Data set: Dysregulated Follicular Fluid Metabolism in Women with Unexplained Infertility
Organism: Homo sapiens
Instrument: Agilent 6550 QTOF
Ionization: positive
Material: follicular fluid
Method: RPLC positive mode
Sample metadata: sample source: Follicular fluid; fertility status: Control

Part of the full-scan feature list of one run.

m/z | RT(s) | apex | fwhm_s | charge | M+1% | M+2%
240.1791 | 997 | 2.2e3 | 118 | - | - | -
280.1603 | 997 | 2.0e3 | 62 | - | - | -
444.4006 | 997 | 2.0e3 | 18 | - | - | -
734.4070 | 997 | 1.9e3 | 126 | - | - | -
105.0690 | 997 | 1.8e3 | 39 | - | - | -
299.3039 | 997 | 1.8e3 | 61 | - | - | -
486.3730 | 997 | 1.8e3 | 76 | - | - | -
275.1598 | 997 | 1.6e3 | 35 | - | - | -
130.1581 | 1001 | 1.0e4 | 258 | - | - | -
331.2145 | 1001 | 9.9e3 | 276 | 1 | 34 | -
302.3031 | 1001 | 8.3e3 | 32 | - | - | -
369.3804 | 1001 | 8.1e3 | 232 | 1 | 27 | -
356.2404 | 1001 | 8.1e3 | 37 | 1 | 28 | -
326.3754 | 1001 | 7.0e3 | 259 | - | - | -
251.1259 | 1001 | 6.8e3 | 301 | - | - | -
246.2408 | 1001 | 6.7e3 | 43 | - | - | -
311.1831 | 1001 | 5.6e3 | 43 | - | - | -
114.0904 | 1001 | 5.4e3 | 129 | - | - | -
376.1995 | 1001 | 5.2e3 | 259 | - | - | -
355.3656 | 1001 | 4.5e3 | 27 | - | - | -
358.3284 | 1001 | 4.2e3 | 27 | - | - | -
290.2670 | 1001 | 3.8e3 | 253 | - | - | -
448.2972 | 1001 | 3.4e3 | 240 | - | - | -
416.3699 | 1001 | 3.1e3 | 269 | - | - | -
293.1684 | 1001 | 2.6e3 | 60 | - | - | -
504.3387 | 1001 | 2.5e3 | 248 | - | - | -
646.3548 | 1001 | 2.5e3 | 85 | - | - | -
472.4338 | 1001 | 2.5e3 | 64 | - | - | -
504.3840 | 1001 | 2.5e3 | 18 | - | - | -
546.4319 | 1001 | 2.4e3 | 22 | - | - | -
230.2463 | 1001 | 2.3e3 | 57 | - | - | -
330.3339 | 1001 | 2.2e3 | 18 | - | - | -
327.2981 | 1001 | 2.2e3 | 27 | - | - | -
242.2095 | 1001 | 2.1e3 | 28 | - | - | -
344.2035 | 1001 | 2.1e3 | 28 | - | - | -
332.2781 | 1001 | 2.0e3 | 28 | - | - | -
150.0254 | 1001 | 2.0e3 | 28 | - | - | -
316.2088 | 1001 | 1.8e3 | 28 | - | - | -
390.3182 | 1001 | 1.7e3 | 23 | - | - | -
218.2100 | 1001 | 1.7e3 | 28 | - | - | -
